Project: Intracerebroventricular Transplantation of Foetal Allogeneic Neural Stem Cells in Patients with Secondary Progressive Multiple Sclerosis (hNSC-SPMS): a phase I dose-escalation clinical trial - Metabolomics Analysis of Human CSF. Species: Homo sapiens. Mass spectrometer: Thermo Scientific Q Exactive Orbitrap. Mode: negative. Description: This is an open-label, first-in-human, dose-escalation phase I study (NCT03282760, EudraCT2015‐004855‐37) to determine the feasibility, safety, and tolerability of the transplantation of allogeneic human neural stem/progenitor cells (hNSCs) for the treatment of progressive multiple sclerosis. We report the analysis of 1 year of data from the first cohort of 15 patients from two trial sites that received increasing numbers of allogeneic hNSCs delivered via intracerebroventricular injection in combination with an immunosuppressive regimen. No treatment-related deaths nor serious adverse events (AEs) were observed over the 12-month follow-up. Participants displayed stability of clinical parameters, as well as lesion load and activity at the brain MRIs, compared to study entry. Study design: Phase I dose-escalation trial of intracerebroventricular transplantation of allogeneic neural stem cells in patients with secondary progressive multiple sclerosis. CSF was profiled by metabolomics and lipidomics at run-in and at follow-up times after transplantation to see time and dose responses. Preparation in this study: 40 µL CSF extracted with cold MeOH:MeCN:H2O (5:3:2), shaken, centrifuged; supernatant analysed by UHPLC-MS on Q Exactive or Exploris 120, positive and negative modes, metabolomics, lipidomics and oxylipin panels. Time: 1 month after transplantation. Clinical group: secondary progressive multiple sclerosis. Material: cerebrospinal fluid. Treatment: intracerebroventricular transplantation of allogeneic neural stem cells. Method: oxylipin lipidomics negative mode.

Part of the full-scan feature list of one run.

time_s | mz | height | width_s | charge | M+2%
346 | 304.9643 | 1.3e5 | 3 | - | -
346 | 681.1511 | 7.4e4 | 3 | - | -
346 | 703.1419 | 7.2e4 | 2 | 1 | 59
346 | 389.0585 | 6.2e4 | 2 | - | -
346 | 301.0058 | 5.7e4 | 3 | - | -
346 | 415.0923 | 5.6e4 | 2 | - | -
346 | 453.0370 | 4.6e4 | 1 | - | -
346 | 683.1490 | 4.3e4 | 3 | - | -
346 | 688.1498 | 4.0e4 | 5 | - | -
346 | 220.1088 | 2.8e4 | 2 | - | -
346 | 714.1620 | 2.7e4 | 1 | - | -
346 | 193.0612 | 2.3e4 | 2 | - | -
346 | 573.1093 | 5.8e4 | 3 | - | -
346 | 343.0526 | 5.0e4 | 2 | - | -
346 | 414.9975 | 4.4e4 | 3 | - | -
346 | 464.0958 | 4.3e4 | 1 | - | -
346 | 754.1913 | 3.6e4 | 2 | - | -
346 | 393.0168 | 3.0e4 | 2 | - | -
346 | 305.9638 | 2.1e4 | 2 | - | -
347 | 137.0263 | 1.2e5 | 2 | - | -
347 | 167.0192 | 8.8e4 | 3 | - | -
347 | 773.2049 | 6.6e4 | 1 | - | -
347 | 571.1111 | 6.4e4 | 3 | - | -
347 | 735.0635 | 5.8e4 | 5 | - | -
347 | 572.1119 | 4.4e4 | 3 | - | -
347 | 701.0741 | 3.4e4 | 5 | - | -
347 | 141.0739 | 2.9e4 | 4 | - | -
347 | 143.0702 | 2.5e4 | 7 | - | -
347 | 719.1494 | 3.1e5 | 2 | 1 | 72
347 | 164.8203 | 1.5e5 | 2 | - | -
347 | 210.0658 | 9.4e4 | 4 | - | -
347 | 746.1685 | 7.8e4 | 1 | 1 | -
347 | 243.0531 | 6.0e4 | 6 | - | -
347 | 169.0336 | 5.2e4 | 3 | - | -
347 | 150.9878 | 4.9e4 | 4 | - | -
347 | 222.6828 | 3.9e4 | 3 | - | -
347 | 433.0115 | 3.4e4 | 4 | - | -
347 | 642.0156 | 3.0e4 | 3 | - | -
347 | 193.0351 | 2.9e4 | 2 | - | -
347 | 641.1069 | 2.9e5 | 5 | 1 | 52
347 | 224.0314 | 2.6e5 | 2 | - | -
347 | 490.9968 | 1.7e5 | 5 | 1 | 27
347 | 756.1144 | 1.1e5 | 2 | 1 | 68
347 | 640.1281 | 5.0e4 | 2 | - | -
347 | 134.0235 | 2.5e4 | 4 | - | -
348 | 734.0958 | 2.1e5 | 2 | 1 | 45
348 | 165.2607 | 2.1e5 | 3 | - | -
348 | 741.1169 | 5.1e4 | 2 | - | -
348 | 238.6724 | 4.8e4 | 6 | - | -
348 | 770.1327 | 4.4e4 | 1 | - | -
348 | 755.1326 | 4.4e4 | 2 | - | -
348 | 203.0821 | 2.6e4 | 2 | - | -
348 | 164.8177 | 1.9e5 | 3 | - | -
348 | 255.2329 | 1.8e5 | 3 | - | -
348 | 222.6790 | 4.5e4 | 6 | - | -
348 | 403.3060 | 4.2e4 | 2 | - | -
348 | 379.2687 | 2.0e4 | 4 | - | -
348 | 447.0642 | 1.3e5 | 4 | 1 | -
348 | 357.0138 | 1.2e5 | 3 | 1 | -
348 | 283.2643 | 3.9e4 | 3 | - | -
348 | 565.1091 | 2.8e4 | 2 | - | -
349 | 685.1517 | 1.7e5 | 2 | 1 | 51
349 | 722.1287 | 3.7e4 | 2 | - | -
349 | 667.1416 | 1.7e5 | 3 | 1 | -
349 | 723.1253 | 6.7e4 | 2 | 1 | -
349 | 206.9964 | 3.3e4 | 4 | - | -
349 | 732.1210 | 3.0e4 | 1 | - | -
349 | 115.0136 | 2.3e4 | 7 | - | -
350 | 625.1487 | 2.6e5 | 2 | 1 | 37
350 | 715.1258 | 1.7e5 | 2 | 1 | -
350 | 797.1267 | 1.7e5 | 2 | 1 | 68
350 | 761.1504 | 1.3e5 | 2 | - | -
350 | 793.1694 | 1.3e5 | 2 | 1 | 76
350 | 655.0667 | 1.2e5 | 3 | 1 | 43
350 | 762.1514 | 1.1e5 | 2 | 1 | 42
350 | 581.1047 | 7.2e4 | 2 | - | -
350 | 223.3761 | 6.6e4 | 6 | - | -
350 | 239.4451 | 5.8e4 | 6 | - | -
350 | 565.0154 | 5.5e4 | 3 | 1 | -
350 | 582.1045 | 4.7e4 | 1 | - | -
350 | 463.0590 | 4.4e4 | 3 | - | -
350 | 579.0699 | 2.3e5 | 3 | 1 | 31
350 | 283.0858 | 6.7e4 | 4 | - | -
350 | 730.0896 | 2.6e4 | 3 | - | -
350 | 148.0268 | 2.6e4 | 3 | - | -
350 | 221.0927 | 2.2e4 | 2 | - | -
351 | 129.0315 | 3.2e4 | 3 | - | -
351 | 151.0614 | 2.5e4 | 2 | - | -
351 | 727.1101 | 3.4e4 | 9 | 1 | -
351 | 171.0302 | 3.1e4 | 6 | - | -
351 | 699.0941 | 3.0e4 | 2 | - | -
351 | 262.1560 | 2.6e4 | 5 | - | -
351 | 141.0294 | 2.4e4 | 5 | - | -
351 | 654.0872 | 1.6e5 | 5 | - | -
351 | 658.1591 | 8.9e4 | 18 | - | -
351 | 713.0545 | 5.1e4 | 3 | 1 | -
351 | 159.0402 | 3.2e4 | 7 | - | -
353 | 779.1162 | 1.7e5 | 2 | 1 | 91
353 | 749.1348 | 1.1e5 | 5 | 1 | -
353 | 197.1289 | 2.1e4 | 3 | - | -
353 | 653.0866 | 2.6e5 | 5 | - | -
353 | 283.2642 | 1.1e5 | 2 | - | -
353 | 656.0888 | 4.6e4 | 5 | - | -
353 | 193.1088 | 3.4e4 | 3 | - | -
353 | 226.1192 | 2.5e4 | 3 | - | -
353 | 140.0817 | 2.2e4 | 3 | - | -
353 | 719.1495 | 1.4e5 | 5 | 1 | 81
353 | 752.1947 | 6.3e4 | 3 | - | -
353 | 773.2063 | 3.8e4 | 4 | 1 | -
354 | 766.2086 | 3.7e4 | 2 | - | -
354 | 129.0318 | 3.7e4 | 3 | - | -
354 | 417.0716 | 2.1e4 | 5 | - | -
354 | 567.0885 | 2.5e5 | 3 | 1 | -
354 | 655.0878 | 1.1e5 | 5 | - | -
354 | 563.1296 | 5.9e4 | 2 | 1 | -
354 | 753.1956 | 5.2e4 | 2 | - | -
354 | 767.2088 | 3.6e4 | 2 | - | -
354 | 768.1885 | 3.4e4 | 2 | - | -
354 | 570.0860 | 3.0e4 | 1 | - | -
354 | 579.1614 | 2.9e4 | 2 | - | -
354 | 657.1586 | 2.0e5 | 20 | - | -
354 | 723.1467 | 4.0e4 | 4 | - | -
354 | 659.1579 | 3.5e4 | 18 | - | -
354 | 210.0879 | 2.7e4 | 16 | - | -
354 | 226.0728 | 2.5e4 | 2 | - | -
355 | 107.0431 | 2.4e4 | 8 | - | -
355 | 285.0651 | 2.6e4 | 3 | - | -
355 | 154.0275 | 2.2e4 | 5 | - | -
356 | 449.3126 | 3.2e4 | 6 | - | -
357 | 254.1044 | 2.0e4 | 2 | - | -
357 | 188.0571 | 2.4e4 | 6 | - | -
357 | 174.0412 | 2.2e4 | 9 | - | -
357 | 339.2000 | 7.5e4 | 11 | - | -
357 | 491.3594 | 5.7e4 | 5 | - | -
357 | 767.5322 | 3.6e4 | 2 | - | -
357 | 425.3637 | 2.9e4 | 2 | - | -
358 | 112.0754 | 2.0e4 | 4 | - | -
358 | 115.9194 | 3.3e4 | 14 | - | -
358 | 781.5479 | 4.6e4 | 3 | - | -
358 | 191.0568 | 2.1e4 | 3 | - | -
359 | 795.5633 | 5.4e4 | 3 | - | -
359 | 769.5474 | 3.7e4 | 2 | - | -
359 | 202.0729 | 2.1e4 | 6 | - | -
359 | 220.0723 | 2.0e4 | 2 | - | -
360 | 497.0928 | 3.5e4 | 44 | - | -
360 | 159.0402 | 3.0e4 | 3 | - | -
360 | 256.1203 | 2.3e4 | 3 | - | -
360 | 315.0584 | 2.1e4 | 3 | - | -
360 | 161.0585 | 2.3e4 | 13 | - | -
360 | 584.1386 | 2.1e4 | 2 | - | -
360 | 157.0860 | 2.0e4 | 3 | - | -
360 | 120.0079 | 2.0e4 | 5 | - | -
361 | 168.0193 | 2.3e4 | 2 | - | -
362 | 129.0320 | 5.1e4 | 9 | - | -
362 | 224.1036 | 2.3e4 | 5 | - | -
362 | 229.0729 | 2.1e4 | 5 | - | -
362 | 202.1079 | 2.1e4 | 2 | - | -
362 | 595.1009 | 2.0e4 | 5 | - | -
362 | 170.1177 | 2.4e4 | 7 | - | -
362 | 196.0510 | 2.1e4 | 5 | - | -
362 | 134.0110 | 2.5e4 | 11 | - | -
362 | 156.0194 | 2.4e4 | 9 | - | -
362 | 198.0415 | 2.2e4 | 15 | - | -
362 | 263.1401 | 2.0e4 | 2 | - | -
363 | 233.1291 | 2.4e4 | 3 | - | -
363 | 214.0617 | 2.3e4 | 8 | - | -
363 | 224.0933 | 2.1e4 | 5 | - | -
363 | 224.1286 | 2.6e4 | 13 | - | -
364 | 228.0776 | 2.3e4 | 11 | - | -
364 | 180.0560 | 2.3e4 | 7 | - | -
364 | 147.0382 | 2.6e4 | 16 | - | -
364 | 257.1043 | 2.1e4 | 8 | - | -
364 | 201.1027 | 2.1e4 | 3 | - | -
365 | 248.1041 | 2.3e4 | 2 | - | -
365 | 113.0231 | 2.0e4 | 2 | - | -
365 | 283.0859 | 2.0e4 | 2 | - | -
366 | 114.0741 | 2.3e4 | 10 | - | -
366 | 174.0412 | 2.3e4 | 5 | - | -
366 | 122.0109 | 2.2e4 | 13 | - | -
367 | 267.1353 | 2.5e4 | 5 | - | -
367 | 159.0191 | 2.4e4 | 14 | - | -
367 | 272.1506 | 2.6e4 | 9 | - | -
367 | 191.0568 | 2.4e4 | 7 | - | -
367 | 214.1084 | 2.2e4 | 7 | - | -
367 | 233.0928 | 2.2e4 | 5 | - | -
368 | 618.4774 | 5.8e4 | 5 | 1 | -
368 | 184.0873 | 2.4e4 | 11 | - | -
368 | 112.0754 | 2.2e4 | 7 | - | -
368 | 223.3760 | 2.9e4 | 5 | - | -
368 | 165.2614 | 2.6e4 | 3 | - | -
368 | 225.1604 | 2.3e4 | 13 | - | -
368 | 218.1294 | 2.4e4 | 13 | - | -
368 | 219.0771 | 2.4e4 | 18 | - | -
368 | 159.0401 | 2.4e4 | 4 | - | -
368 | 156.0194 | 2.3e4 | 4 | - | -
368 | 511.2336 | 2.2e4 | 7 | - | -
368 | 155.0897 | 2.2e4 | 13 | - | -
368 | 166.0693 | 1.9e4 | 6 | - | -
369 | 211.0728 | 2.4e4 | 8 | - | -
369 | 213.1239 | 2.1e4 | 4 | - | -
370 | 229.0729 | 2.7e4 | 5 | - | -
370 | 170.1177 | 2.4e4 | 8 | - | -
370 | 108.0077 | 2.2e4 | 2 | - | -
370 | 226.0982 | 2.0e4 | 4 | - | -
371 | 115.0136 | 2.4e4 | 25 | - | -
371 | 157.0860 | 2.0e4 | 7 | - | -
372 | 263.1515 | 2.8e4 | 36 | - | -
372 | 224.1286 | 2.3e4 | 2 | - | -
372 | 163.0697 | 2.3e4 | 11 | - | -
372 | 209.0828 | 2.4e4 | 7 | - | -
372 | 176.0709 | 2.3e4 | 18 | - | -
372 | 154.0275 | 2.3e4 | 13 | - | -
373 | 145.0586 | 2.2e4 | 12 | - | -
373 | 215.0570 | 2.9e4 | 6 | - | -
373 | 126.0185 | 2.6e4 | 33 | - | -
374 | 220.0724 | 2.5e4 | 6 | - | -
374 | 198.0415 | 2.4e4 | 4 | - | -
374 | 202.0728 | 2.3e4 | 4 | - | -
374 | 160.0616 | 2.2e4 | 2 | - | -
374 | 263.1404 | 2.2e4 | 3 | - | -
374 | 193.0725 | 2.0e4 | 3 | - | -
374 | 141.0546 | 2.0e4 | 6 | - | -
374 | 160.0700 | 2.2e4 | 5 | - | -
374 | 141.0297 | 2.1e4 | 2 | - | -
375 | 191.0568 | 2.3e4 | 6 | - | -
375 | 108.0078 | 2.0e4 | 3 | - | -
375 | 184.0873 | 2.6e4 | 5 | - | -
375 | 248.1040 | 2.3e4 | 7 | - | -
375 | 122.0109 | 2.0e4 | 2 | - | -
376 | 143.0477 | 2.4e4 | 20 | - | -
376 | 224.1287 | 2.7e4 | 28 | - | -
377 | 127.0389 | 2.5e4 | 19 | - | -
377 | 170.1177 | 2.8e4 | 18 | - | -
377 | 162.0551 | 2.7e4 | 32 | - | -
377 | 159.0401 | 2.7e4 | 3 | - | -
378 | 180.0561 | 2.5e4 | 14 | - | -
378 | 148.0585 | 2.0e4 | 3 | - | -
378 | 160.0617 | 2.1e4 | 3 | - | -
378 | 265.1558 | 2.8e4 | 24 | - | -
378 | 112.0754 | 2.5e4 | 18 | - | -
378 | 141.0546 | 2.0e4 | 4 | - | -
378 | 230.1296 | 2.0e4 | 4 | - | -
379 | 155.0897 | 2.5e4 | 6 | - | -
379 | 196.0510 | 2.5e4 | 12 | - | -
379 | 226.0982 | 2.3e4 | 5 | - | -
379 | 214.1084 | 2.3e4 | 2 | - | -
379 | 463.2339 | 2.3e4 | 8 | - | -
379 | 114.0741 | 2.1e4 | 8 | - | -
379 | 213.1240 | 2.0e4 | 3 | - | -
379 | 117.0081 | 2.0e4 | 6 | - | -
380 | 228.0775 | 2.4e4 | 15 | - | -
380 | 196.0721 | 2.9e4 | 29 | - | -
380 | 184.0873 | 2.7e4 | 4 | - | -
380 | 120.0079 | 2.1e4 | 5 | - | -
381 | 193.0725 | 2.1e4 | 7 | - | -
381 | 511.2338 | 2.5e4 | 11 | - | -
382 | 253.1194 | 2.6e4 | 52 | - | -
382 | 231.1135 | 2.2e4 | 3 | - | -
383 | 159.0191 | 2.3e4 | 21 | - | -
383 | 120.0272 | 2.5e4 | 34 | - | -
383 | 162.0188 | 2.0e4 | 2 | - | -
384 | 115.0136 | 2.7e4 | 28 | - | -
384 | 171.0431 | 2.1e4 | 6 | - | -
384 | 224.0934 | 2.3e4 | 31 | - | -
384 | 219.0771 | 2.2e4 | 5 | - | -
384 | 233.0927 | 2.1e4 | 4 | - | -
385 | 148.0585 | 2.5e4 | 5 | - | -
385 | 214.0617 | 2.1e4 | 22 | - | -
385 | 287.1516 | 2.1e4 | 4 | - | -
385 | 145.0586 | 2.1e4 | 5 | - | -
385 | 168.0194 | 2.1e4 | 14 | - | -
385 | 248.1040 | 2.0e4 | 4 | - | -
386 | 132.0321 | 2.5e4 | 12 | - | -
386 | 265.1479 | 2.3e4 | 3 | - | -
386 | 226.1194 | 2.3e4 | 17 | - | -
386 | 391.0731 | 2.3e4 | 10 | - | -
387 | 135.0664 | 3.1e4 | 62 | - | -
387 | 187.9411 | 2.2e4 | 8 | - | -
387 | 220.0723 | 2.1e4 | 10 | - | -
387 | 174.0412 | 2.3e4 | 17 | - | -
387 | 186.0414 | 2.2e4 | 15 | - | -
387 | 223.0728 | 2.1e4 | 3 | - | -
387 | 229.0728 | 2.7e4 | 4 | - | -
389 | 447.0642 | 2.3e4 | 8 | - | -
389 | 272.1506 | 2.5e4 | 45 | - | -
389 | 184.0873 | 2.4e4 | 8 | - | -
389 | 231.1135 | 2.3e4 | 6 | - | -
389 | 263.1402 | 2.8e4 | 6 | - | -
389 | 226.0983 | 2.1e4 | 7 | - | -
390 | 249.9780 | 2.0e4 | 3 | - | -
390 | 233.0928 | 2.0e4 | 4 | - | -
391 | 202.0729 | 2.3e4 | 22 | - | -
391 | 196.0511 | 2.0e4 | 5 | - | -
391 | 159.0401 | 2.8e4 | 11 | - | -
391 | 100.9322 | 2.5e4 | 4 | - | -
391 | 252.1352 | 2.3e4 | 4 | - | -
391 | 212.1036 | 2.2e4 | 12 | - | -
391 | 172.0382 | 2.5e4 | 29 | - | -
391 | 202.1079 | 2.4e4 | 20 | - | -
392 | 225.0882 | 2.0e4 | 2 | - | -
392 | 122.0110 | 2.3e4 | 8 | - | -
392 | 190.0865 | 2.1e4 | 4 | - | -
392 | 242.0934 | 2.1e4 | 14 | - | -
392 | 163.0697 | 2.3e4 | 24 | - | -
392 | 141.0547 | 2.3e4 | 4 | - | -
392 | 127.0390 | 2.2e4 | 7 | - | -
392 | 117.0081 | 2.0e4 | 3 | - | -
393 | 189.0852 | 2.2e4 | 4 | - | -
393 | 179.0454 | 2.8e4 | 42 | - | -
393 | 119.0432 | 2.4e4 | 16 | - | -
393 | 229.0728 | 2.3e4 | 13 | - | -
394 | 228.0776 | 2.6e4 | 10 | - | -
394 | 511.2338 | 2.3e4 | 12 | - | -
394 | 242.0551 | 2.3e4 | 4 | - | -
395 | 278.1511 | 2.1e4 | 4 | - | -
395 | 233.0929 | 2.0e4 | 4 | - | -
396 | 160.0700 | 2.6e4 | 27 | - | -
396 | 235.1449 | 2.5e4 | 5 | - | -
396 | 126.0185 | 2.3e4 | 5 | - | -
396 | 171.0431 | 2.2e4 | 7 | - | -
396 | 258.1249 | 2.0e4 | 4 | - | -
396 | 225.1604 | 2.3e4 | 4 | - | -
397 | 567.0886 | 2.0e4 | 3 | - | -
397 | 117.0082 | 2.3e4 | 6 | - | -
397 | 174.0412 | 2.2e4 | 7 | - | -
397 | 214.1085 | 2.2e4 | 15 | - | -
398 | 191.0568 | 2.5e4 | 21 | - | -
398 | 155.0897 | 2.2e4 | 7 | - | -
399 | 267.1354 | 2.1e4 | 7 | - | -
399 | 148.0585 | 2.7e4 | 12 | - | -
399 | 201.0664 | 2.6e4 | 39 | - | -
400 | 226.0983 | 2.4e4 | 12 | - | -
400 | 166.0693 | 2.2e4 | 5 | - | -
400 | 219.0771 | 2.5e4 | 18 | - | -
401 | 114.0741 | 2.1e4 | 6 | - | -
401 | 187.9411 | 2.4e4 | 6 | - | -
401 | 159.0405 | 2.3e4 | 9 | - | -
402 | 141.0547 | 2.5e4 | 5 | - | -
402 | 223.0730 | 2.5e4 | 7 | - | -
402 | 171.0191 | 2.1e4 | 6 | - | -
402 | 179.0453 | 2.4e4 | 7 | - | -
402 | 215.0092 | 2.1e4 | 2 | - | -
403 | 265.1558 | 2.6e4 | 14 | - | -
403 | 160.0617 | 2.5e4 | 6 | - | -
403 | 150.0742 | 2.6e4 | 48 | - | -
403 | 202.1078 | 2.4e4 | 6 | - | -
403 | 258.1248 | 2.2e4 | 11 | - | -
403 | 258.1355 | 2.2e4 | 6 | - | -
403 | 126.0185 | 2.2e4 | 9 | - | -
403 | 160.0390 | 2.1e4 | 11 | - | -
404 | 242.0551 | 2.3e4 | 6 | - | -
405 | 112.0754 | 2.1e4 | 10 | - | -
405 | 497.0927 | 2.1e4 | 4 | - | -
405 | 132.0321 | 2.1e4 | 4 | - | -
406 | 214.0617 | 2.5e4 | 22 | - | -
406 | 189.0854 | 2.1e4 | 4 | - | -
406 | 225.1603 | 2.0e4 | 2 | - | -
407 | 233.1292 | 2.3e4 | 8 | - | -
407 | 161.0539 | 2.2e4 | 13 | - | -
407 | 141.0547 | 2.2e4 | 2 | - | -
407 | 108.0078 | 2.4e4 | 10 | - | -
408 | 168.0194 | 2.3e4 | 7 | - | -
408 | 256.1301 | 2.0e4 | 3 | - | -
408 | 142.0148 | 2.4e4 | 9 | - | -
408 | 189.0410 | 2.2e4 | 3 | - | -
408 | 215.0569 | 2.1e4 | 4 | - | -
408 | 128.0117 | 2.0e4 | 6 | - | -
409 | 156.0194 | 2.4e4 | 27 | - | -
409 | 120.0079 | 2.2e4 | 6 | - | -
409 | 220.0723 | 2.2e4 | 23 | - | -
409 | 148.0585 | 2.2e4 | 5 | - | -
409 | 141.0297 | 2.0e4 | 3 | - | -
409 | 171.0431 | 2.4e4 | 8 | - | -
409 | 225.0885 | 2.2e4 | 6 | - | -
411 | 159.0407 | 2.6e4 | 3 | - | -
411 | 127.0389 | 2.4e4 | 11 | - | -
411 | 263.1403 | 2.1e4 | 5 | - | -
411 | 215.0821 | 2.0e4 | 6 | - | -
413 | 148.0585 | 2.5e4 | 4 | - | -
413 | 225.1604 | 2.3e4 | 7 | - | -
413 | 208.0974 | 2.6e4 | 60 | - | -
413 | 242.0553 | 2.1e4 | 5 | - | -
413 | 223.0729 | 2.6e4 | 9 | - | -
413 | 205.0613 | 2.4e4 | 36 | - | -
414 | 201.1027 | 2.7e4 | 11 | - | -
414 | 162.0188 | 2.2e4 | 6 | - | -
415 | 256.1302 | 2.5e4 | 4 | - | -
416 | 224.0312 | 6.6e4 | 3 | - | -
416 | 233.0928 | 2.1e4 | 7 | - | -
417 | 197.0574 | 2.1e4 | 2 | - | -
